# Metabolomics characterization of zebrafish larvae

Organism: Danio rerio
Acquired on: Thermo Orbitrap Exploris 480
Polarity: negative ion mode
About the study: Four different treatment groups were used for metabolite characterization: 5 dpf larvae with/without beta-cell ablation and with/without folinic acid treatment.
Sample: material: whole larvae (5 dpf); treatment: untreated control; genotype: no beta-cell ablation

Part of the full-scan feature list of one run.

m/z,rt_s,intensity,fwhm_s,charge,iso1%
418.045,156,8.2e4,5,-,-
91.004,156,7.3e4,25,-,-
237.150,156,7.3e4,5,-,-
405.143,156,7.2e4,3,-,-
118.016,156,6.7e4,18,-,-
193.051,156,6.0e4,7,-,-
229.039,157,5.3e5,4,-,-
869.517,157,4.7e5,7,1,60
820.513,157,4.2e5,11,1,45
201.150,157,3.5e5,5,-,-
239.060,157,3.1e5,8,-,-
809.514,157,2.5e5,14,-,-
297.280,157,2.4e5,16,-,-
125.900,157,2.1e5,8,-,-
409.190,157,1.7e5,4,-,-
132.868,157,1.6e5,11,-,-
329.197,157,1.4e5,4,-,-
454.102,157,1.4e5,4,-,-
312.987,157,1.1e5,5,-,-
340.286,157,9.5e4,5,-,-
896.537,157,9.0e4,12,-,-
361.117,157,8.8e4,7,-,-
324.003,157,8.1e4,5,-,-
758.498,157,7.8e4,10,-,-
406.100,157,7.8e4,3,-,-
237.090,157,7.6e4,4,-,-
831.501,157,7.0e4,6,-,-
313.078,157,7.0e4,13,-,-
419.050,157,6.7e4,3,-,-
846.527,157,6.5e4,12,-,-
389.291,157,6.1e4,5,-,-
127.897,157,6.0e4,8,-,-
179.035,157,7.2e5,5,1,10
375.039,157,6.1e5,5,1,16
213.113,157,4.8e5,14,1,14
202.546,157,3.4e5,4,2,19
446.096,157,2.5e5,5,1,32
214.833,157,1.8e5,5,-,-
223.798,157,1.7e5,6,-,-
98.172,157,1.6e5,3,-,-
71.014,157,1.6e5,8,-,-
159.030,157,1.4e5,6,-,-
134.865,157,1.2e5,9,-,-
212.835,157,1.2e5,5,-,-
225.796,157,1.1e5,4,-,-
221.800,157,1.1e5,5,-,-
172.991,157,9.4e4,3,-,-
181.062,157,7.5e4,4,-,-
286.935,157,6.6e4,3,-,-
89.024,158,6.7e5,5,-,-
115.076,158,1.5e5,5,-,-
164.047,158,1.3e5,5,-,-
188.065,158,8.3e4,6,-,-
218.013,158,6.0e4,4,-,-
117.019,159,6.2e5,8,1,6
80.917,159,3.5e5,4,-,-
161.009,159,3.5e5,8,-,-
122.976,159,1.8e5,11,-,-
895.533,159,1.6e5,8,-,-
867.540,159,9.7e4,8,-,-
338.164,159,8.7e4,5,-,-
144.923,159,7.2e4,12,-,-
100.934,159,6.2e4,18,-,-
178.815,159,3.2e5,5,-,-
170.057,159,2.6e5,5,-,-
176.817,159,2.3e5,4,-,-
748.523,159,2.0e5,16,-,-
126.031,159,2.0e5,8,-,-
398.291,159,1.8e5,10,1,26
180.813,159,1.3e5,16,-,-
350.164,159,1.2e5,6,-,-
206.034,159,1.1e5,5,-,-
252.091,159,9.8e4,5,-,-
535.197,159,9.2e4,7,-,-
561.156,159,5.9e4,3,-,-
185.013,160,4.0e5,4,-,-
215.013,160,3.6e5,3,-,-
375.112,160,3.1e5,4,-,-
385.065,160,3.1e5,4,-,-
194.906,160,2.3e5,5,-,-
242.050,160,1.9e5,5,-,-
199.007,160,1.9e5,3,-,-
172.958,160,1.8e5,5,-,-
454.329,160,1.8e5,6,-,-
92.726,160,1.5e5,8,-,-
245.139,160,1.3e5,6,-,-
175.025,160,6.1e4,8,-,-
427.176,160,6.1e4,4,-,-
345.155,160,6.1e4,17,-,-
114.936,161,2.0e5,21,-,-
154.087,161,1.3e5,4,-,-
348.148,161,1.3e5,5,-,-
290.197,161,1.2e5,5,-,-
453.216,161,1.1e5,3,-,-
311.186,161,8.3e4,4,-,-
231.992,161,6.7e4,5,-,-
304.213,161,6.0e4,5,-,-
159.103,161,5.8e5,5,1,7
315.181,161,5.5e5,5,1,22
220.767,161,5.4e5,7,-,-
